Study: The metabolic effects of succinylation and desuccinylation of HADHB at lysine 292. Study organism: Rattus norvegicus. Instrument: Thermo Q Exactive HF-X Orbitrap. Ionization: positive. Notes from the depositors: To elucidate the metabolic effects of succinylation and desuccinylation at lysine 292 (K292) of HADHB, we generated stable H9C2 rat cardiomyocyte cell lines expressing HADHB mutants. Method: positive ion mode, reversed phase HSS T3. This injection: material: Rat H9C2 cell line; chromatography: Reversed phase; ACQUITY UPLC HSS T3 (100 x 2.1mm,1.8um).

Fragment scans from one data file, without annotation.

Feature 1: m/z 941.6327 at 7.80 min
m_z <- c(941.626, 301.039, 184.076, 71.086, 242.287, 270.162, 85.021, 372.139, 86.097, 212.140, 165.033, 268.728)
relInt <- c(100, 24, 11, 8, 8, 7, 7, 7, 7, 7, 7, 7)

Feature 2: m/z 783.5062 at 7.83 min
m_z <- c(184.073, 86.097, 124.999, 185.077, 60.081)
relInt <- c(100, 24, 13, 5, 5)

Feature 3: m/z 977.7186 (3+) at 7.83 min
m_z <- c(301.055, 301.016, 302.988, 523.513)
relInt <- c(100, 60, 38, 38)

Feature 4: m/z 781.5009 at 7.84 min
m_z <- c(184.073, 86.097, 124.999, 781.506, 60.082)
relInt <- c(100, 24, 14, 9, 4)

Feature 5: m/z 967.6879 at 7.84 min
m_z <- c(967.677, 301.022, 184.073, 71.086, 89.061, 237.269)
relInt <- c(100, 8, 5, 4, 4, 2)

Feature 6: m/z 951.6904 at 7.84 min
m_z <- c(951.695, 301.039, 89.060, 431.119, 72.964)
relInt <- c(100, 12, 4, 4, 3)

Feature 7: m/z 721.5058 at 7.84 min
m_z <- c(721.498, 184.073, 57.070, 71.086, 301.050, 377.215)
relInt <- c(100, 2, 1, 1, 1, 1)

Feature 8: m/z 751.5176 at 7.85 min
m_z <- c(751.509, 184.073, 301.050, 59.050, 71.086, 57.070, 132.013, 219.194)
relInt <- c(100, 5, 4, 3, 2, 2, 2, 2)

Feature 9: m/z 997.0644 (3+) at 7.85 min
m_z <- c(301.044, 233.175, 2742.913, 299.063, 227.013, 578.329, 413.452)
relInt <- c(100, 38, 37, 37, 29, 29, 29)

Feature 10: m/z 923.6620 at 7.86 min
m_z <- c(923.672, 71.086, 301.027, 81.070, 67.055, 95.086, 285.010, 83.086, 93.071, 600.064, 149.044, 225.043, 89.061, 184.073, 355.071, 98.096, 252.058, 584.515, 69.071, 109.102, 121.101, 286.176)
relInt <- c(100, 5, 4, 3, 3, 2, 2, 2, 2, 2, 2, 2, 2, 2, 2, 1, 1, 1, 1, 1, 1, 1)

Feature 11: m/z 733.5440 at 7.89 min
m_z <- c(733.547, 184.073, 86.097, 125.000, 185.077, 71.086)
relInt <- c(100, 61, 13, 7, 5, 2)

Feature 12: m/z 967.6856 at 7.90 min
m_z <- c(967.682, 301.033, 184.073, 95.086, 89.060, 316.230, 576.259, 493.399, 212.236, 339.291, 115.910, 133.103, 71.087, 468.282)
relInt <- c(100, 12, 9, 8, 6, 5, 5, 4, 4, 4, 4, 4, 4, 4)

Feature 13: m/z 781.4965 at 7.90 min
m_z <- c(184.073, 86.097, 124.999, 60.081)
relInt <- c(100, 24, 12, 5)

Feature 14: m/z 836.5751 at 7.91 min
m_z <- c(114.067, 184.073, 86.097, 59.050, 133.101)
relInt <- c(100, 18, 5, 3, 3)

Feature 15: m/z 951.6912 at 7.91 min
m_z <- c(951.688, 301.039, 184.073, 71.086, 712.573, 467.034, 67.055, 522.460, 308.363, 357.380, 543.442, 378.991)
relInt <- c(100, 11, 5, 5, 3, 3, 3, 3, 3, 3, 3, 3)

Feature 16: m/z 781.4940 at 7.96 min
m_z <- c(184.073, 86.097, 124.999, 60.082, 146.981)
relInt <- c(100, 24, 13, 4, 3)

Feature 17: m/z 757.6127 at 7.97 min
m_z <- c(184.073, 86.097, 124.999, 60.081, 372.293)
relInt <- c(100, 21, 11, 5, 4)

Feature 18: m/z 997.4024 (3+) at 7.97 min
m_z <- c(301.033, 344.263, 233.175, 285.010, 299.058, 355.071, 359.025, 291.215)
relInt <- c(100, 89, 66, 37, 37, 34, 33, 28)

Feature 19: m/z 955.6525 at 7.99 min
m_z <- c(955.640, 301.027, 71.086, 184.073, 238.905, 558.065, 631.770, 842.584, 556.216, 342.263)
relInt <- c(100, 2, 2, 1, 1, 1, 1, 1, 1, 1)

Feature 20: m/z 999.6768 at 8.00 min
m_z <- c(999.664, 301.016, 111.071, 73.048, 301.061, 111.081, 355.071, 91.058, 117.090, 285.010, 621.415, 71.086, 115.075, 87.045, 269.159, 91.040)
relInt <- c(100, 3, 3, 3, 2, 2, 2, 2, 2, 2, 2, 2, 1, 1, 1, 1)

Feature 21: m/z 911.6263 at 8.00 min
m_z <- c(911.618, 301.022, 117.092, 184.073, 73.048, 104.108, 71.086, 108.113, 91.058, 301.061, 266.702, 87.045, 99.080, 75.045, 81.070, 69.070, 489.575, 97.065, 115.075, 79.065)
relInt <- c(100, 3, 3, 2, 2, 2, 2, 1, 1, 1, 1, 1, 1, 1, 1, 1, 1, 1, 1, 1)

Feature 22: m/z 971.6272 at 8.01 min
m_z <- c(971.635, 301.044, 123.116, 608.725, 184.073, 624.772)
relInt <- c(100, 15, 6, 5, 5, 5)

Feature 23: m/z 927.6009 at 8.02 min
m_z <- c(927.606, 301.022, 81.070, 184.073, 73.048, 95.086, 91.058, 167.055, 117.092, 225.043, 214.134, 242.282, 522.986, 421.287, 109.102, 85.864)
relInt <- c(100, 11, 9, 8, 8, 7, 7, 6, 6, 6, 5, 5, 5, 5, 5, 4)

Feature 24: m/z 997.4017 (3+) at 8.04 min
m_z <- c(301.050, 233.172, 355.071, 359.025, 1236.274, 299.063, 344.263, 281.049, 231.159, 285.010, 1460.089)
relInt <- c(100, 55, 53, 52, 42, 40, 37, 32, 31, 31, 30)

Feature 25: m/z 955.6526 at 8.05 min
m_z <- c(955.640, 301.039, 344.263, 337.068, 71.086, 648.299, 81.070, 330.141, 179.961)
relInt <- c(100, 8, 2, 2, 2, 2, 2, 2, 2)

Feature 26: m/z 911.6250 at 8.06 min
m_z <- c(911.618, 117.092, 71.086, 104.108, 73.048, 301.016, 184.073, 301.050, 87.045, 97.065, 91.058, 759.444, 167.055, 575.873, 227.896, 591.989)
relInt <- c(100, 3, 3, 3, 2, 2, 2, 2, 2, 2, 1, 1, 1, 1, 1, 1)

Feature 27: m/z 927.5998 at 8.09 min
m_z <- c(927.602, 301.027, 81.070, 184.073, 95.086, 117.090, 402.727, 67.055, 114.065, 73.048, 301.061, 101.060, 104.129, 285.818, 69.070)
relInt <- c(100, 41, 25, 24, 21, 20, 17, 17, 15, 15, 14, 14, 14, 14, 13)

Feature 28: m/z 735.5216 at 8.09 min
m_z <- c(735.513, 184.073, 183.872, 183.891, 71.086, 391.232, 57.070)
relInt <- c(100, 1, 1, 1, 1, 1, 1)

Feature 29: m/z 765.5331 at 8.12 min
m_z <- c(765.524, 73.048, 91.058, 184.073, 114.067, 301.022, 85.056, 301.061, 359.033, 167.055, 225.043, 149.046, 420.000, 300.060, 85.062, 356.071, 185.077, 346.974, 344.977, 226.046, 71.086, 285.005)
relInt <- c(100, 12, 8, 8, 6, 4, 4, 3, 3, 3, 3, 2, 2, 2, 2, 2, 2, 2, 2, 2, 2, 2)

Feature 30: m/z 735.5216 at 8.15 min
m_z <- c(735.513, 184.073, 301.033, 183.872, 86.097)
relInt <- c(100, 3, 1, 1, 1)

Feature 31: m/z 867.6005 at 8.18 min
m_z <- c(867.603, 184.073, 301.033, 337.747, 242.282, 156.949, 145.057, 154.847)
relInt <- c(100, 20, 14, 5, 5, 4, 4, 4)

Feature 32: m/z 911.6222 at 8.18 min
m_z <- c(911.625, 301.044, 91.058, 184.073, 73.048, 115.076, 104.106, 299.063, 832.901, 418.994, 117.090, 274.812, 506.662, 737.616, 328.327, 653.792, 225.043, 344.977, 71.086, 106.962, 109.102)
relInt <- c(100, 19, 14, 14, 12, 11, 10, 8, 8, 7, 7, 7, 7, 7, 7, 6, 6, 6, 6, 6, 5)

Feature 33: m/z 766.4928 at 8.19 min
m_z <- c(114.067, 119.086, 184.074, 91.058)
relInt <- c(100, 8, 6, 5)

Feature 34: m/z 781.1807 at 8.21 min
m_z <- c(184.073, 86.097, 146.981, 125.000, 91.058, 73.048, 81.070, 60.081, 95.086, 185.077, 104.108, 301.022, 287.004, 67.055, 301.061, 71.073, 597.485, 285.010, 71.086)
relInt <- c(100, 32, 16, 15, 7, 7, 5, 5, 4, 4, 4, 3, 3, 3, 3, 3, 3, 3, 3)

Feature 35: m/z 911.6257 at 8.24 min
m_z <- c(911.625, 301.044, 184.073, 104.108, 773.221, 679.944, 198.965, 277.224, 288.303, 144.103, 198.158)
relInt <- c(100, 35, 21, 19, 12, 11, 11, 10, 10, 10, 9)

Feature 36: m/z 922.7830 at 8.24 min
m_z <- c(95.086, 67.055, 119.086, 81.070, 91.055, 79.055, 301.055, 93.071, 184.073, 107.086, 131.085, 83.086, 86.097, 109.102, 69.070, 71.086, 648.459, 133.101, 270.315, 344.215)
relInt <- c(100, 98, 92, 81, 63, 60, 58, 56, 55, 55, 39, 37, 36, 35, 32, 32, 30, 28, 27, 26)

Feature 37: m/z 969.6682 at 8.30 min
m_z <- c(969.683, 301.016, 301.055, 344.263, 81.070, 419.400, 813.731, 341.354, 74.959)
relInt <- c(100, 5, 5, 4, 3, 3, 3, 3, 3)

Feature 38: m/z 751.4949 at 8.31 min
m_z <- c(751.487, 184.073, 301.022, 59.050, 136.062, 74.097, 582.216, 286.999, 57.070, 185.077, 361.020, 403.683, 83.086, 396.968)
relInt <- c(100, 22, 20, 18, 14, 10, 7, 7, 7, 7, 6, 6, 6, 6)

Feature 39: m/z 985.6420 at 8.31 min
m_z <- c(985.636, 301.044, 449.452, 225.043, 76.988, 150.815)
relInt <- c(100, 28, 8, 8, 8, 7)

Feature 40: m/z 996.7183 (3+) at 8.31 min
m_z <- c(344.263, 996.719, 301.022, 240.267, 345.266, 233.175, 299.063, 298.255, 1170.088, 2002.235, 389.419, 1192.489, 771.815, 250.476)
relInt <- c(100, 21, 20, 16, 13, 13, 11, 11, 10, 10, 10, 10, 9, 9)

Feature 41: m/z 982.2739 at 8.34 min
m_z <- c(73.048, 91.058, 167.055, 225.043, 299.063, 149.044, 359.033, 301.022, 89.060, 285.010, 301.055, 344.977, 239.096, 119.085, 281.049, 704.275, 963.553, 749.302, 203.056)
relInt <- c(100, 74, 53, 52, 46, 28, 27, 26, 26, 25, 23, 23, 22, 20, 19, 18, 17, 15, 14)

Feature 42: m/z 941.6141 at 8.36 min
m_z <- c(941.620, 301.022, 184.073, 301.055, 807.956)
relInt <- c(100, 7, 6, 4, 3)

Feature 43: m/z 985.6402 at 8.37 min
m_z <- c(985.636, 301.044, 73.048, 299.063, 334.308, 698.710, 714.189, 284.011, 773.637)
relInt <- c(100, 14, 10, 9, 8, 7, 7, 7, 6)

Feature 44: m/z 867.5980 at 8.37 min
m_z <- c(867.605, 184.073, 301.039, 86.097, 104.106, 699.762, 588.985, 67.055, 95.086, 535.999)
relInt <- c(100, 17, 15, 10, 6, 6, 6, 5, 5, 5)

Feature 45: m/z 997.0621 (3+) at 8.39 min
m_z <- c(344.262, 301.050, 233.175, 299.063, 1957.786, 285.010, 231.159, 613.347, 596.327)
relInt <- c(100, 56, 30, 25, 21, 21, 20, 19, 18)

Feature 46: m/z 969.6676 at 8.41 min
m_z <- c(301.016, 301.055, 524.015, 217.143, 459.139, 71.086, 95.086, 203.934, 104.108)
relInt <- c(100, 87, 58, 56, 54, 52, 48, 48, 47)

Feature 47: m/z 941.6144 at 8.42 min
m_z <- c(941.623, 301.055, 301.016, 184.073, 337.967, 176.196, 332.980, 69.070)
relInt <- c(100, 15, 14, 10, 7, 7, 6, 6)

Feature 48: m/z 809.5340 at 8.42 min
m_z <- c(184.073, 809.536, 86.097, 124.999, 185.077, 60.082, 114.067)
relInt <- c(100, 41, 25, 15, 7, 5, 3)

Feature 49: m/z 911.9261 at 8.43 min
m_z <- c(750.580, 117.092, 91.058, 115.075, 301.016, 301.050, 87.045, 73.047, 418.994, 365.104, 81.070, 184.073, 97.065, 104.108, 344.977, 99.080, 283.124, 89.060)
relInt <- c(100, 93, 59, 54, 54, 53, 53, 48, 42, 41, 40, 39, 38, 37, 36, 28, 27, 27)

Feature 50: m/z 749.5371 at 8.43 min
m_z <- c(749.544, 301.044, 59.050, 71.086, 184.073)
relInt <- c(100, 1, 1, 1, 1)

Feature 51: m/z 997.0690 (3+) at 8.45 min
m_z <- c(344.262, 233.175, 301.022, 359.025, 240.271, 355.071, 285.010, 270.315, 382.910)
relInt <- c(100, 34, 33, 29, 27, 26, 24, 22, 16)

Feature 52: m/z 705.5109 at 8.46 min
m_z <- c(705.520, 78.387, 78.393, 184.073)
relInt <- c(100, 3, 2, 1)

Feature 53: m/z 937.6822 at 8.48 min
m_z <- c(937.669, 301.039, 381.915, 846.272, 366.012)
relInt <- c(100, 15, 5, 5, 5)

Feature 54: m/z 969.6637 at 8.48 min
m_z <- c(969.665, 301.055, 301.016, 117.092, 606.250, 184.073, 153.881)
relInt <- c(100, 16, 14, 9, 7, 7, 7)

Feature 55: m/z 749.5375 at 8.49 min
m_z <- c(749.544, 184.073, 301.033, 59.050, 289.162, 71.086, 347.203, 86.097)
relInt <- c(100, 1, 1, 1, 1, 1, 1, 1)

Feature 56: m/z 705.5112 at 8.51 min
m_z <- c(705.520, 184.073, 301.027, 86.097)
relInt <- c(100, 1, 1, 1)

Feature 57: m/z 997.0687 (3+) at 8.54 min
m_z <- c(301.022, 344.263, 233.175, 295.765, 359.033, 884.183, 1399.795, 592.500, 753.747)
relInt <- c(100, 96, 88, 44, 43, 38, 37, 36, 35)

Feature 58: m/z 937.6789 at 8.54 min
m_z <- c(937.693, 301.022, 104.184, 104.190, 121.534, 88.697, 73.763)
relInt <- c(100, 6, 3, 2, 2, 2, 2)

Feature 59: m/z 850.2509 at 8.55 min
m_z <- c(91.058, 73.047, 285.010, 299.063, 355.070, 359.031, 225.042, 114.074, 167.056, 149.045, 223.062, 281.048, 268.978, 59.050, 286.010, 184.073, 356.071, 341.015, 283.032, 342.998, 301.016, 86.097)
relInt <- c(100, 87, 73, 59, 52, 45, 33, 20, 17, 17, 17, 16, 11, 10, 9, 8, 8, 7, 7, 6, 5, 5)

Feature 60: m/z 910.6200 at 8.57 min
m_z <- c(910.613, 301.039, 89.060, 748.576, 104.108, 749.566, 283.022, 87.045, 73.029, 365.104, 95.086, 81.070, 251.754, 704.415, 422.347, 349.205, 184.073)
relInt <- c(100, 36, 29, 28, 25, 18, 17, 15, 14, 14, 14, 13, 13, 12, 12, 12, 12)

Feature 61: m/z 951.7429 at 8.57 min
m_z <- c(301.044, 81.070, 95.086, 67.055, 114.074, 91.055, 119.086, 109.100)
relInt <- c(100, 60, 57, 43, 37, 33, 33, 30)

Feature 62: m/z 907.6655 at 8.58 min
m_z <- c(907.669, 71.086, 184.073, 301.050, 167.055, 73.048, 403.657, 295.798, 283.017, 71.103, 87.044, 93.863, 81.070, 86.097)
relInt <- c(100, 30, 29, 28, 17, 17, 16, 15, 14, 13, 13, 13, 13, 12)

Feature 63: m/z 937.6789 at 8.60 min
m_z <- c(937.693, 301.027, 365.187, 225.043)
relInt <- c(100, 5, 2, 2)
